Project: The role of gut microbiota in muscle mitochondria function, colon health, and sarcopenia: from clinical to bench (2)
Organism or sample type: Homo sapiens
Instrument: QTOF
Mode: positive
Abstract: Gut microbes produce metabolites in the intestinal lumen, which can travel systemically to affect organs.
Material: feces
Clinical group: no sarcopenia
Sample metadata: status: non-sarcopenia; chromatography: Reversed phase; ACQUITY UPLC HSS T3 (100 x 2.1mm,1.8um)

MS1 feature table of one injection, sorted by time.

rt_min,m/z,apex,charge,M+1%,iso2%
4.61,216.0,1.3e3,-,-,-
4.61,175.0,1.2e3,-,-,-
4.61,749.4,1.1e3,-,-,-
4.61,235.0,9.9e2,-,-,-
4.61,341.1,9.4e2,-,-,-
4.61,151.1,9.3e2,-,-,-
4.61,305.2,8.8e2,-,-,-
4.61,333.0,8.4e2,-,-,-
4.61,237.1,7.6e2,-,-,-
4.61,257.0,7.4e2,-,-,-
4.61,609.3,4.7e2,-,-,-
4.61,337.1,4.6e2,-,-,-
4.61,381.2,4.2e2,-,-,-
4.61,133.1,3.9e2,-,-,-
4.61,345.2,3.9e2,-,-,-
4.61,377.2,3.5e2,-,-,-
4.61,375.1,2.5e2,-,-,-
4.62,245.1,4.4e2,-,-,-
4.62,147.1,3.3e2,-,-,-
4.62,405.2,3.1e2,-,-,-
4.62,206.2,2.5e2,-,-,-
4.62,277.1,6.1e2,-,-,-
4.62,349.2,4.6e2,-,-,-
4.62,224.2,4.3e2,-,-,-
4.62,323.2,4.3e2,-,-,-
4.62,383.2,2.6e2,-,-,-
4.63,223.1,5.3e2,-,-,-
4.63,213.1,3.9e2,-,-,-
4.63,269.1,3.3e2,-,-,-
4.63,180.1,3.3e2,-,-,-
4.63,197.2,2.9e2,-,-,-
4.64,768.5,1.2e3,1,28,-
4.64,769.0,9.0e2,-,-,-
4.64,771.0,8.8e2,-,-,-
4.64,771.5,7.6e2,-,-,-
4.64,181.1,6.2e2,-,-,-
4.64,251.2,3.2e2,-,-,-
4.65,388.2,1.0e3,-,-,-
4.65,369.2,7.1e2,-,-,-
4.65,211.1,5.4e2,-,-,-
4.65,365.2,3.3e2,-,-,-
4.65,95.1,3.2e2,-,-,-
4.65,351.2,3.2e2,-,-,-
4.66,309.2,8.1e2,-,-,-
4.66,237.2,8.1e2,-,-,-
4.66,279.2,4.1e2,-,-,-
4.66,197.1,3.0e2,-,-,-
4.66,199.1,3.0e2,-,-,-
4.66,623.3,2.8e2,-,-,-
4.67,200.1,1.4e3,-,-,-
4.67,107.1,8.7e2,-,-,-
4.67,369.2,6.7e2,-,-,-
4.67,793.5,5.2e2,-,-,-
4.67,255.2,4.6e2,-,-,-
4.67,307.2,4.5e2,-,-,-
4.67,337.2,4.3e2,-,-,-
4.67,332.2,4.3e2,-,-,-
4.67,413.1,1.2e3,-,-,-
4.67,591.3,9.4e2,-,-,-
4.67,790.5,8.1e2,-,-,-
4.67,791.0,7.5e2,-,-,-
4.67,793.0,6.2e2,-,-,-
4.67,221.1,3.8e2,-,-,-
4.68,326.2,1.3e3,-,-,-
4.68,155.0,6.4e2,-,-,-
4.68,127.0,6.2e2,-,-,-
4.68,105.0,3.7e2,-,-,-
4.69,183.1,1.7e3,-,-,-
4.69,205.1,1.2e3,-,-,-
4.69,812.5,4.7e2,-,-,-
4.72,317.2,7.2e2,-,-,-
4.72,615.3,4.8e2,-,-,-
4.73,267.1,9.9e2,-,-,-
4.74,336.2,5.0e2,-,-,-
4.75,319.2,6.1e2,-,-,-
4.75,209.1,4.1e2,-,-,-
4.77,647.3,6.6e2,-,-,-
4.77,261.1,5.7e2,-,-,-
4.77,103.0,2.8e2,-,-,-
4.78,512.3,8.1e2,-,-,-
4.79,495.3,1.1e3,-,-,-
4.79,517.2,5.4e2,-,-,-
4.80,353.2,7.0e2,-,-,-
4.81,641.4,1.2e3,-,-,-
4.81,180.1,8.4e2,-,-,-
4.81,359.1,8.2e2,-,-,-
4.81,663.3,7.1e2,-,-,-
4.81,196.1,4.8e2,-,-,-
4.81,305.2,4.5e2,-,-,-
4.81,303.2,4.4e2,-,-,-
4.81,114.9,3.0e2,-,-,-
4.81,455.2,4.6e2,-,-,-
4.81,420.3,3.8e2,-,-,-
4.82,422.3,5.5e2,-,-,-
4.84,100.0,4.1e2,-,-,-
4.84,211.1,2.8e2,-,-,-
4.84,239.1,2.4e2,-,-,-
4.85,237.1,4.4e2,-,-,-
4.85,279.2,2.8e2,-,-,-
4.86,309.2,7.1e2,-,-,-
4.86,263.0,3.4e2,-,-,-
4.86,193.1,3.0e2,-,-,-
4.86,347.2,2.6e2,-,-,-
4.86,212.1,7.5e2,-,-,-
4.86,103.0,3.5e2,-,-,-
4.86,251.1,3.1e2,-,-,-
4.86,211.2,3.0e2,-,-,-
4.86,113.1,2.8e2,-,-,-
4.87,251.2,3.8e2,-,-,-
4.87,267.2,2.6e2,-,-,-
4.88,207.2,4.7e2,-,-,-
4.88,81.1,3.2e2,-,-,-
4.88,281.2,2.7e2,-,-,-
4.88,221.1,2.6e2,-,-,-
4.88,261.1,2.5e2,-,-,-
4.89,453.1,1.5e3,1,35,-
4.89,237.1,5.4e2,-,-,-
4.89,455.1,5.3e2,-,-,-
4.89,83.0,3.7e2,-,-,-
4.89,472.2,2.9e2,-,-,-
4.90,389.2,1.0e3,-,-,-
4.90,357.2,5.5e2,-,-,-
4.90,225.1,3.4e2,-,-,-
4.91,345.1,6.2e2,-,-,-
4.91,263.1,5.8e2,-,-,-
4.91,321.1,5.0e2,-,-,-
4.91,612.3,4.3e2,-,-,-
4.92,333.2,5.4e2,-,-,-
4.93,336.3,1.1e3,1,24,-
4.94,461.1,1.1e3,-,-,-
4.94,423.2,7.7e2,-,-,-
4.94,463.1,3.4e2,-,-,-
4.94,192.1,3.2e2,-,-,-
4.96,387.1,1.5e3,-,-,-
4.96,255.1,9.4e2,-,-,-
4.96,647.3,4.9e2,-,-,-
4.96,393.2,4.0e2,-,-,-
4.96,422.3,4.1e2,-,-,-
4.97,285.1,1.8e3,-,-,-
4.97,445.1,8.6e2,-,-,-
4.97,313.1,5.0e2,-,-,-
4.97,405.2,4.4e2,-,-,-
4.99,611.3,1.0e3,-,-,-
4.99,375.2,3.8e2,-,-,-
4.99,334.2,3.5e2,-,-,-
5.00,453.1,1.8e3,1,27,28
5.00,225.1,4.2e2,-,-,-
5.00,211.1,3.3e2,-,-,-
5.00,281.2,3.0e2,-,-,-
5.01,257.1,5.0e2,-,-,-
5.01,255.2,3.1e2,-,-,-
5.01,267.2,4.0e2,-,-,-
5.01,253.2,2.7e2,-,-,-
5.02,437.1,8.8e2,-,-,-
5.02,277.1,3.0e2,-,-,-
5.02,432.3,2.9e2,-,-,-
5.03,251.1,4.5e2,-,-,-
5.04,623.3,1.0e3,1,30,-
5.04,113.1,3.8e2,-,-,-
5.04,239.2,3.7e2,-,-,-
5.04,127.1,3.4e2,-,-,-
5.04,130.2,3.3e2,-,-,-
5.05,81.1,4.3e2,-,-,-
5.05,207.2,4.1e2,-,-,-
5.05,383.3,3.9e2,-,-,-
5.05,279.2,3.8e2,-,-,-
5.05,297.2,3.8e2,-,-,-
5.05,95.1,3.6e2,-,-,-
5.06,389.1,1.2e3,-,-,-
5.06,325.2,4.3e2,-,-,-
5.06,180.1,2.7e2,-,-,-
5.06,281.2,3.9e2,-,-,-
5.07,239.2,4.4e2,-,-,-
5.07,221.1,3.1e2,-,-,-
5.09,209.2,5.3e2,-,-,-
5.10,655.4,1.1e3,-,-,-
5.10,307.2,5.3e2,-,-,-
5.10,621.3,5.3e2,-,-,-
5.10,213.1,5.2e2,-,-,-
5.10,436.3,3.6e2,-,-,-
5.10,174.0,3.0e2,-,-,-
5.11,309.2,8.9e2,-,-,-
5.11,452.3,6.9e2,-,-,-
5.11,342.2,5.0e2,-,-,-
5.11,381.3,4.1e2,-,-,-
5.11,207.1,3.5e2,-,-,-
5.11,434.3,3.5e2,-,-,-
5.11,193.1,3.1e2,-,-,-
5.11,353.2,1.6e3,-,-,-
5.11,426.3,4.4e2,-,-,-
5.11,94.0,3.7e2,-,-,-
5.12,656.4,4.0e2,-,-,-
5.13,99.0,3.0e2,-,-,-
5.14,565.3,2.7e2,-,-,-
5.15,162.0,1.5e3,-,-,-
5.15,98.1,1.1e3,-,-,-
5.15,114.1,7.7e2,-,-,-
5.15,345.1,6.9e2,-,-,-
5.15,267.2,4.6e2,-,-,-
5.15,242.2,4.2e2,-,-,-
